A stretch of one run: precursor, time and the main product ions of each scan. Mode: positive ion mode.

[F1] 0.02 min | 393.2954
83.9699	91
121.0327	89
137.0068	89
146.0501	99
149.0226	999
150.0267	208
156.9915	97
189.0359	94
192.9923	111
201.0307	101
209.0517	147
213.1621	175
250.1049	99
261.8275	104
263.0932	109
279.0107	102
303.1882	96
313.0814	106
325.1698	137
327.1586	177
372.8263	117
393.2965	309

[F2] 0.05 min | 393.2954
106.0702	76
111.1163	85
116.9645	75
147.0006	79
149.0231	999
151.0289	116
164.9254	74
177.1692	75
199.0625	85
213.0334	80
251.0552	80
261.1074	95
277.1443	75
283.0966	85
318.8623	80
326.9030	86
327.1665	166
333.2051	106
347.1875	224
363.1668	74
365.2116	111
393.2971	179

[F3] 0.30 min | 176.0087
89.9781	52
90.9857	51
97.9942	78
98.0702	50
101.0031	147
101.9828	56
103.8929	45
106.9994	105
107.9910	86
108.9911	74
109.9844	72
111.0075	44
116.0045	999
116.1255	71
117.0026	45
117.9982	84
118.9867	45
119.9983	46
125.0102	206
126.0076	84
129.0071	48
173.0080	52

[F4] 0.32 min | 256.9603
79.0204	163
81.0144	80
89.9386	198
90.9459	130
101.9548	101
102.9295	161
102.9508	87
119.9346	87
120.9381	112
122.9364	87
134.9559	999
135.9579	153
136.9007	85
136.9531	133
148.9546	82
150.9510	147
152.9648	278
162.9428	98
168.9624	201
178.9464	292
180.9868	123
196.9555	133

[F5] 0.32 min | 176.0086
90.9858	79
97.9927	162
98.9937	108
100.9816	92
101.0026	388
106.9982	147
107.9850	93
108.1276	124
108.9910	162
109.9869	119
110.9928	71
116.0043	999
117.0043	84
118.0032	91
118.9900	106
119.9200	84
123.9922	74
125.0106	440
129.0040	91
141.0746	79
156.9642	75
157.9646	79

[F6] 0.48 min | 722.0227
102.9972	110
132.9910	94
190.1775	112
296.7129	104
328.9120	146
329.9512	106
341.0567	90
355.0265	106
376.9798	98
387.1954	98
413.3663	142
439.1465	102
464.8018	116
473.7807	126
498.7348	96
542.1029	96
567.0157	96
608.0199	92
644.0098	999
645.0032	342
645.3296	106
685.9663	96

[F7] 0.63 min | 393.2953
107.1129	138
107.9664	140
116.9689	132
117.9643	130
130.9881	120
135.0022	124
140.9187	114
140.9966	134
149.0229	999
150.0259	385
153.9601	122
194.9418	179
222.0058	118
231.0805	124
235.9195	128
263.9162	120
281.1713	128
302.8498	144
313.2035	159
315.2627	122
347.1894	185
393.2963	173

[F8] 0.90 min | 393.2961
104.9308	152
105.0714	137
120.9911	105
135.0091	118
149.0214	999
150.0245	172
156.9467	93
161.9975	110
167.0303	130
179.0121	93
212.8720	122
216.9315	110
227.9302	95
247.0928	101
252.8950	108
264.1066	95
276.1062	107
311.2702	98
331.2150	128
350.4005	98
369.2077	100
393.2937	171

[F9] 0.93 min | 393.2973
121.0370	95
128.9979	128
129.9888	94
131.9818	91
149.0216	999
151.8901	92
169.0458	94
173.0052	97
179.0502	105
187.1302	95
193.0668	106
202.7792	105
206.9533	109
221.9583	92
239.0072	95
273.8711	109
289.9577	103
290.1100	89
311.1761	92
320.9103	88
336.1692	95
375.2214	89

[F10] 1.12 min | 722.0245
100.9954	79
343.9037	86
353.1183	75
428.2169	70
429.8145	75
432.9690	82
463.1269	67
499.7776	76
500.1513	70
500.8896	69
541.9865	72
560.7319	73
568.7726	83
572.8096	79
586.7096	76
588.7096	83
595.2343	69
610.7132	70
644.0088	999
645.0242	143
646.2835	72
701.9836	67

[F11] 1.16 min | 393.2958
98.9530	85
145.0213	93
145.0979	105
149.0240	999
150.0273	173
166.9973	118
169.0043	85
187.0051	97
200.0145	99
201.0673	87
221.2688	96
263.0900	123
265.0865	90
295.2011	90
307.1616	92
310.2737	88
311.1645	140
327.1600	192
347.1811	87
363.3071	92
376.2581	87
393.2996	138

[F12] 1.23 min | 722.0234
164.9228	79
217.0807	79
220.9937	84
254.8936	106
301.2049	90
309.2048	100
311.2513	90
327.2300	78
329.0847	84
357.9123	84
394.2881	84
431.1715	87
445.0395	85
482.7488	73
511.7823	71
551.1887	114
598.0020	74
622.0393	85
644.0069	999
645.0076	135
670.7897	87
677.1168	87

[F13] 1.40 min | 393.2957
81.0662	93
115.0589	97
115.9669	85
126.9582	107
128.9821	95
130.9971	99
134.0545	87
147.1187	80
148.9910	81
149.0229	999
150.0242	180
167.0358	95
172.1147	84
219.8516	95
257.0724	80
265.9610	92
275.1128	84
278.9875	110
307.1302	82
311.1699	110
314.3701	80
327.1619	96

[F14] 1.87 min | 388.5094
47.0708	133
101.0586	194
102.0590	102
121.0283	98
129.0535	102
133.1010	98
138.9621	102
149.0241	999
149.8682	151
159.1183	125
167.0383	105
175.9198	95
206.9762	105
218.9329	94
226.9708	135
266.8988	114
295.1945	98
297.9810	106
303.1921	95
309.2025	276
335.2294	97
381.1730	121

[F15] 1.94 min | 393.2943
100.9714	101
107.0881	152
114.9565	115
121.0239	229
143.0862	105
149.0234	999
150.0230	113
155.0348	118
161.8963	109
167.0358	126
171.1407	118
193.0447	101
223.0910	115
277.1112	105
296.9352	118
303.1921	122
309.1494	154
313.2206	130
317.2138	113
345.1879	116
348.1601	131
393.2989	141

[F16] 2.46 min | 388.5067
86.9822	135
101.0592	367
113.9612	128
131.1040	183
138.9762	121
147.0633	121
149.0224	999
167.0410	188
178.9651	128
184.9475	121
244.2138	138
249.1438	135
282.0540	164
303.1777	142
305.1359	140
307.1232	159
309.2055	142
311.2059	142
317.1643	164
346.1934	138
347.2891	125
359.2465	212

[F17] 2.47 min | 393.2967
80.9463	82
112.9723	94
121.0239	118
123.1149	81
126.9682	78
127.1105	90
128.0874	76
130.9948	85
149.0224	999
150.0289	126
161.1712	115
164.9254	83
167.0332	82
272.1008	77
273.0164	77
285.1104	153
305.1823	116
309.1532	100
311.1848	77
325.1514	142
347.1793	110
393.2944	82

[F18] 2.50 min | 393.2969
106.8969	86
116.9750	92
121.0261	89
131.0608	104
137.1309	104
149.0223	999
150.0273	271
155.0399	84
169.1028	92
170.9900	105
202.0863	89
235.1048	109
235.8736	89
241.1943	94
285.0803	92
289.1122	86
295.1909	89
307.1338	109
323.1204	97
328.7496	91
329.1696	156
393.2992	126

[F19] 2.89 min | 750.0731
126.8418	110
129.0517	999
130.1679	84
135.0022	86
156.9517	83
218.9624	101
220.9525	89
314.8462	96
318.9264	75
412.9664	99
421.9096	87
478.0044	90
482.7187	93
517.9122	80
558.7571	84
605.0283	77
611.2690	89
637.8417	77
643.9987	86
667.1397	84
705.9907	84
729.9218	98

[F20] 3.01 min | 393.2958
116.9623	78
131.0835	68
132.9863	75
135.0437	108
149.0238	999
150.0279	134
151.0020	76
167.0339	135
187.1464	69
188.1022	72
190.8715	67
249.9005	77
258.8955	72
263.0705	65
283.7826	71
286.8988	68
329.1746	73
331.2086	111
359.2487	78
375.2405	72
389.2552	72
393.2907	99

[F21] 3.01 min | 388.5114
83.0470	149
98.9778	117
99.9910	107
121.0332	139
129.0589	326
136.9743	117
140.9941	139
147.0656	127
149.0234	999
162.9883	131
164.0404	111
197.0565	157
230.8899	113
241.0522	103
261.0078	119
262.1652	131
295.2112	113
300.9014	123
313.2055	213
331.2110	131
359.2563	105
377.0256	123

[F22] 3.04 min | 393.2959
110.9759	85
116.9666	85
126.9760	82
148.9763	88
149.0215	999
150.0281	189
154.9655	85
164.9202	94
165.0402	83
228.9155	86
237.0534	100
253.0846	83
261.9882	109
277.1078	83
288.9902	113
295.2384	91
299.8643	94
305.1335	95
329.1892	141
347.1801	118
386.7960	86
393.2963	183

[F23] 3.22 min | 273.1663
82.9800	85
86.9470	118
101.0574	93
107.0861	101
111.0095	88
113.9612	82
136.0436	105
137.9702	135
140.0775	82
161.1333	85
169.1001	87
174.1340	102
177.1004	84
187.9415	88
198.9083	84
203.0596	84
218.0778	94
220.8875	91
234.9920	90
247.0928	105
262.8740	90
273.1667	999

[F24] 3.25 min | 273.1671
89.0561	52
95.0831	73
97.9933	56
112.0192	66
120.9605	58
126.9471	76
133.9900	64
147.1115	54
161.1257	67
164.9688	76
167.0666	52
175.1481	61
188.9675	53
191.1463	74
194.0874	53
215.0586	58
225.1445	67
229.2014	50
253.0625	69
255.1731	52
270.0093	51
273.1668	999

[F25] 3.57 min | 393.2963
78.0378	67
119.0621	155
126.9649	78
134.9675	68
149.0238	454
150.0244	59
151.0184	61
164.9254	69
168.0419	58
179.0529	61
182.9254	58
187.0869	999
188.0893	131
233.0578	73
295.2113	72
297.1134	62
329.1794	81
331.2111	61
347.1927	79
348.1935	59
349.1884	133
393.3021	273

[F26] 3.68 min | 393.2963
93.0700	130
129.1334	103
140.9705	97
149.0235	999
150.0417	91
167.0409	87
169.0251	106
187.0875	163
197.0509	96
197.0844	93
229.1986	91
283.0931	93
297.9980	106
311.1674	98
312.9335	110
313.1965	88
327.1607	88
329.1770	91
332.1717	97
347.1814	118
363.1856	96
393.2984	288

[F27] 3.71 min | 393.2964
54.9760	111
84.9565	109
115.9604	98
121.0289	125
134.9975	96
136.9726	124
149.0231	999
150.0250	96
174.9876	102
218.0836	125
224.0987	116
247.0958	138
256.9162	116
267.9194	145
271.9662	122
305.1162	113
309.9375	98
311.1647	133
313.2045	105
315.7355	104
317.1536	116
393.2956	138

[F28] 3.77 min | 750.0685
116.1124	152
129.0516	999
132.9908	120
148.9737	102
181.0025	98
266.8596	158
293.2075	111
314.8388	111
330.9264	122
368.9554	105
448.9818	128
452.9797	98
494.8747	152
496.8978	98
613.0833	113
619.0685	109
631.3509	98
644.0169	100
671.8403	102
683.9674	103
688.8736	98
714.2361	111

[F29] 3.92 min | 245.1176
97.9953	64
99.0233	65
99.0897	86
110.0627	109
123.0917	143
124.0895	76
133.9924	80
134.0568	72
141.1501	94
151.0871	629
151.1144	81
169.0965	999
170.1001	91
174.9903	70
178.0992	74
178.9093	68
179.9718	70
185.0719	68
187.0758	73
202.9972	72
218.0485	76
227.1056	85

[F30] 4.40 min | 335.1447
73.0399	57
97.9972	73
147.0415	80
182.8393	58
192.9728	82
218.0924	68
218.8625	63
223.0376	79
234.0543	58
235.0480	85
235.0833	61
248.1626	58
249.9257	68
254.1357	62
256.2570	63
277.0946	65
278.0889	999
278.1711	148
279.0909	102
304.1067	112
332.2151	83
333.1361	68

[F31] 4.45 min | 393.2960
117.0741	130
121.0325	106
125.0257	116
135.0043	109
149.0230	999
150.0258	233
188.0694	102
190.0402	92
193.1026	107
229.9211	109
244.9207	117
281.1297	132
281.1797	129
307.1301	97
310.1474	99
347.1895	125
348.2005	162
354.9510	116
367.2352	101
373.9514	101
374.2321	106
393.2997	279

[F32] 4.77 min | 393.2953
116.0546	128
116.9752	128
134.9780	130
149.0231	999
151.0256	158
166.9637	138
189.0030	128
189.1068	132
195.1300	154
196.0698	145
217.0894	132
227.0755	128
234.1059	145
235.1717	125
254.9031	257
285.9937	145
309.1574	123
325.1494	171
329.3551	132
329.9904	177
331.2165	229
393.2958	182

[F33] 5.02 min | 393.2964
115.9690	90
128.9524	88
131.0835	100
149.0223	999
150.0240	139
151.9734	90
173.9819	87
207.0848	96
213.8854	82
222.9189	96
243.0502	90
273.0459	81
285.1909	99
306.0685	93
309.1506	157
313.2115	81
332.2224	82
345.8974	85
346.9186	112
347.1864	202
391.2503	106
393.2975	277

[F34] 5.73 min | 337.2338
54.0220	35
104.0042	37
106.0619	33
123.1192	44
129.0565	52
131.8721	37
132.9289	38
135.1199	49
159.0179	39
170.9560	33
172.1198	39
184.9933	36
192.9451	37
195.0495	41
219.0916	35
228.8824	33
241.9139	38
248.9240	35
256.9256	33
278.2008	38
280.8631	33
337.2340	999

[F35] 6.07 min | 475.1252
132.9865	66
140.9989	80
157.0886	76
164.9202	65
213.0082	70
223.0613	107
249.1130	72
294.0789	75
296.7981	69
321.0527	70
404.0822	129
406.0567	71
429.0629	370
430.0732	108
431.0790	389
432.0813	138
433.0783	302
434.0806	89
443.0790	75
473.1273	999
473.1859	71
475.1273	846

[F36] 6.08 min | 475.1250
207.0733	57
238.9855	39
249.1875	50
294.0790	72
321.0824	69
352.0171	45
357.0553	42
394.3823	40
395.0972	50
396.1031	40
404.0697	124
417.0559	52
429.0642	67
430.0745	70
431.0827	262
432.0885	69
433.0811	278
434.0757	103
435.0815	49
435.1681	42
473.1290	848
475.1239	999

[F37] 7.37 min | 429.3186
121.9288	57
142.9721	52
150.9361	56
151.0045	63
155.0027	61
160.1004	55
162.9858	56
169.1079	54
185.8760	51
200.0482	52
235.2481	50
255.9899	51
311.1794	51
311.2950	53
311.9638	52
324.3275	61
371.1938	128
373.2026	67
401.3377	51
402.3020	51
413.3378	59
429.3176	999

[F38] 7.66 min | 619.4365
274.9294	68
287.9455	79
289.9409	75
290.0076	86
290.9251	65
292.9238	75
329.9556	67
331.9522	114
351.9589	115
352.9476	70
353.9531	76
393.9682	180
413.9752	143
415.9756	177
455.9880	139
457.9804	122
475.9918	161
477.9894	351
540.0058	999
541.0072	109
558.0173	360
619.4373	590

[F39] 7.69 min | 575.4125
80.9463	50
134.9791	41
158.9665	40
175.0271	37
175.0929	37
212.8865	36
220.9495	47
236.9066	37
251.1404	36
261.1203	36
268.8412	49
280.8734	38
299.1523	47
325.8078	36
347.9711	40
362.8752	42
387.3790	55
472.7295	47
513.2628	49
529.2795	44
573.7476	39
575.4100	999

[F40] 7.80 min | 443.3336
95.0966	160
105.0718	127
118.9725	132
147.1260	136
212.9822	112
221.1534	129
242.1492	97
242.9666	99
253.9741	103
282.1241	97
301.1361	99
303.1790	110
305.0017	94
315.1954	90
351.2159	95
356.2484	101
388.1188	97
395.2629	182
396.2601	94
405.2019	105
437.1866	108
443.3361	999

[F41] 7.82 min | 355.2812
83.0833	89
97.0628	101
107.0511	96
107.0902	124
109.0971	96
111.0597	77
124.0851	79
131.0881	99
165.9713	91
167.8281	81
175.1455	187
179.0369	111
188.9239	77
240.0903	84
248.8713	77
254.1485	87
273.0756	84
282.2844	86
286.8653	82
295.1961	89
303.1851	141
355.2809	999

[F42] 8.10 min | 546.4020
109.9671	93
132.9841	71
147.0898	78
148.9789	90
205.1755	69
210.1025	83
211.9680	78
243.0813	73
276.9062	73
300.8809	84
320.8642	66
331.2075	69
332.2914	73
339.9670	73
340.9720	75
371.1661	78
391.7697	65
396.0624	65
401.0176	83
404.0544	69
484.7167	65
546.4033	999

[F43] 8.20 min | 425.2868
116.9838	79
124.8568	79
142.9482	74
149.0103	78
166.0249	70
177.0024	64
185.0257	92
205.0386	68
244.8385	71
256.9671	78
263.1381	66
266.0775	65
297.3154	75
310.3120	74
323.8226	72
324.3236	88
333.1538	68
337.1833	74
343.2081	64
383.3903	66
385.3936	64
425.2863	999

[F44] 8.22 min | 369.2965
90.9761	102
101.0773	97
111.0408	113
130.0794	119
147.0632	124
159.0129	93
162.9958	101
175.0244	93
176.9892	154
184.8906	93
199.1605	132
214.0452	113
223.9618	113
235.0498	102
288.8753	102
303.1781	106
309.1400	91
312.1919	93
327.8741	93
353.1594	95
367.2467	124
369.2956	999

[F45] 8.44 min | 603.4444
145.8987	44
224.2385	47
224.8998	45
231.0076	46
242.8455	51
258.1091	52
289.0746	60
293.1822	46
315.8378	44
321.8830	47
325.8541	62
328.2340	43
334.1708	43
337.1136	45
340.7698	51
344.2538	44
379.1824	53
414.9029	45
425.2722	72
507.1465	50
511.3994	45
603.4432	999

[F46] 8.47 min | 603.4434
80.9463	77
133.0872	77
149.0977	104
179.0049	91
184.8906	142
196.9895	92
204.0777	86
222.8743	92
230.9956	80
243.1834	89
300.8083	80
300.9634	77
309.1121	110
361.8986	83
367.2010	94
441.8371	104
450.8668	79
486.7405	98
517.3238	79
572.5241	91
599.9695	88
603.4427	999

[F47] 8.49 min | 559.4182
90.9781	41
101.0014	37
107.0840	39
133.0803	29
164.8999	31
168.9218	30
210.1139	33
217.0866	33
221.8190	37
231.8999	30
243.2083	37
247.9059	31
270.1661	31
275.9575	31
280.8766	34
301.2088	57
338.8900	33
412.8164	39
440.7181	30
524.4471	36
557.6765	29
559.4163	999

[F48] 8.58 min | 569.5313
100.0646	232
103.0556	120
113.0780	107
121.0808	120
135.1200	141
147.0802	104
184.8897	169
184.9232	130
223.1743	109
244.8481	104
313.2021	142
314.7598	127
315.1932	216
317.2514	118
345.0440	128
373.3101	113
413.2852	127
464.3045	130
523.5463	107
540.0078	121
551.5177	104
569.5317	999

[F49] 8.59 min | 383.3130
80.9481	91
95.0869	94
101.1313	57
111.0409	63
111.0555	57
127.0388	72
151.9391	84
186.8934	54
189.1698	100
192.0158	67
193.8770	60
233.8962	61
246.7304	58
257.0916	73
259.0972	70
284.7748	60
302.7700	57
315.1777	72
337.8991	68
339.1756	87
346.3080	58
383.3118	999

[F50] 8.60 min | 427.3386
52.0115	83
90.9743	77
112.8962	103
118.9639	72
129.0002	75
168.0909	97
176.9851	80
182.8904	85
184.8892	145
197.0760	101
201.1716	72
219.1477	80
242.8440	77
252.9203	70
275.9080	103
313.1833	70
328.1803	87
349.2590	90
380.9305	92
425.3000	73
425.3546	121
427.3369	999

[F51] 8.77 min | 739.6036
153.1274	85
198.8634	91
213.0342	78
227.0817	84
258.8221	103
267.2725	88
284.8185	163
288.1462	90
334.9093	105
343.3107	79
354.2626	105
381.2965	999
382.3028	234
383.3191	81
400.1876	88
415.2355	82
430.7344	79
433.1514	111
433.3044	76
474.6722	75
498.7523	85
505.1747	88

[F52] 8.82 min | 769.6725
149.0322	117
164.9821	161
168.1192	124
179.0026	261
184.8907	194
194.9958	158
196.9784	142
197.0116	301
210.9958	171
213.0083	222
214.9871	117
225.0432	127
228.9988	346
229.9950	170
242.0193	111
247.0124	148
267.0885	119
281.1042	132
300.2295	108
307.2315	119
435.2755	161
769.6680	999

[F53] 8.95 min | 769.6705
128.1212	123
179.0012	435
194.9964	719
196.9815	197
197.0121	228
198.9918	250
210.9898	292
213.0045	508
213.9815	127
226.9500	137
229.0021	526
233.0027	163
233.0550	127
247.0107	191
268.9653	129
281.1035	165
334.0660	145
373.7253	123
428.2956	125
510.3399	135
722.4477	125
769.6719	999

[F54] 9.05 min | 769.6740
111.0975	141
164.9857	154
179.0015	274
179.9986	167
180.9811	289
183.0016	150
195.0002	263
196.9796	189
197.0113	322
198.0122	176
198.9903	148
210.9868	169
211.9855	217
213.0088	384
214.0037	156
214.9889	349
229.0008	912
230.0026	248
263.0892	184
283.0847	206
435.2767	176
769.6776	999

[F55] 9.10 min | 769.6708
178.9992	309
180.9778	182
194.9954	198
196.9822	108
197.0133	333
210.9917	124
213.0078	397
214.0043	134
214.9872	261
217.0011	123
229.0011	264
231.0200	205
232.9929	144
247.0108	112
248.0134	98
249.0090	169
249.0767	179
267.0938	125
435.2782	124
449.2833	151
451.2672	97
769.6693	999

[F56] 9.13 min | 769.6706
179.0015	436
180.9863	120
194.9942	283
196.9745	193
197.0065	131
198.9854	230
210.9922	292
213.0062	492
214.9877	184
229.0002	527
231.0013	117
247.0163	245
249.0145	128
251.0605	193
267.0907	135
283.0867	171
435.2841	224
436.2778	171
450.2987	167
453.2853	146
625.5065	123
769.6727	999

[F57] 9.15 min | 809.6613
141.9732	12
178.0675	13
179.0025	13
184.0754	12
201.0224	12
213.0126	14
284.8098	19
314.9768	13
329.2346	12
337.3222	12
415.8233	19
423.1766	13
430.1811	12
461.1264	19
469.7263	12
531.2482	12
577.2627	15
770.6786	17
771.6545	13
790.2064	13
807.6371	17
809.6645	999

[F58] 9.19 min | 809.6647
118.0809	14
160.0098	20
198.0037	13
210.9851	14
215.9780	12
238.0248	13
342.7768	13
403.3114	12
428.1637	13
429.1680	21
461.3706	14
518.1700	12
583.6996	13
600.0168	12
732.9849	13
745.3937	12
769.6605	14
770.6793	12
770.6986	24
806.7471	12
807.6409	13
809.6631	999

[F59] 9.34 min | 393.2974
97.1040	46
105.0755	63
124.1251	42
145.0190	38
147.9931	41
149.0237	999
150.0260	222
155.0375	40
167.0304	42
168.0433	40
173.0028	42
182.9955	43
184.8919	74
189.0033	39
225.1448	38
225.1657	43
270.1175	40
271.0854	44
328.1662	38
355.2552	49
391.3452	39
393.2946	189

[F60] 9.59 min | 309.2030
102.0872	592
109.0992	573
116.1148	564
118.9941	453
124.0852	407
130.9994	407
133.1034	472
140.0305	361
140.0870	370
151.0730	583
157.0190	583
162.9047	490
169.8559	379
183.0842	361
192.0546	416
200.8561	999
218.8701	398
221.8874	425
223.1180	435
227.2556	398
265.1093	444
303.1855	472

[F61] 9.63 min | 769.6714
164.9875	212
178.9998	316
180.9801	73
192.9807	99
194.9966	153
196.9747	102
197.0107	263
198.0080	67
198.9930	119
210.9925	126
213.0065	245
214.9845	162
229.0001	256
230.0000	69
232.9950	69
247.0143	103
248.9909	69
267.0938	107
281.1052	102
283.0842	124
451.2908	65
769.6746	999

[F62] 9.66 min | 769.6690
164.9841	163
179.0016	339
180.9815	177
194.9938	334
195.9983	80
196.9757	148
197.0106	212
198.9921	162
210.9909	277
213.0060	479
214.9866	196
229.0013	500
229.9990	89
247.0129	247
249.0803	100
267.0897	114
281.1052	219
282.1019	80
284.8126	92
435.2792	110
519.3792	95
769.6714	999

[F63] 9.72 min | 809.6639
109.8585	148
145.0812	141
210.9872	123
211.9913	123
213.0039	258
228.9991	188
230.0029	125
252.9995	130
261.1687	177
262.1977	152
263.0869	125
263.1095	175
311.2973	121
404.2624	161
441.2989	237
466.0155	148
769.6743	488
770.6770	356
771.6663	237
772.6888	130
783.8098	134
809.6595	999

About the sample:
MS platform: maXis
Run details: dose: 10nM; method: maXis, positive mode; run type: standard; material: 137 standards mixture
Study: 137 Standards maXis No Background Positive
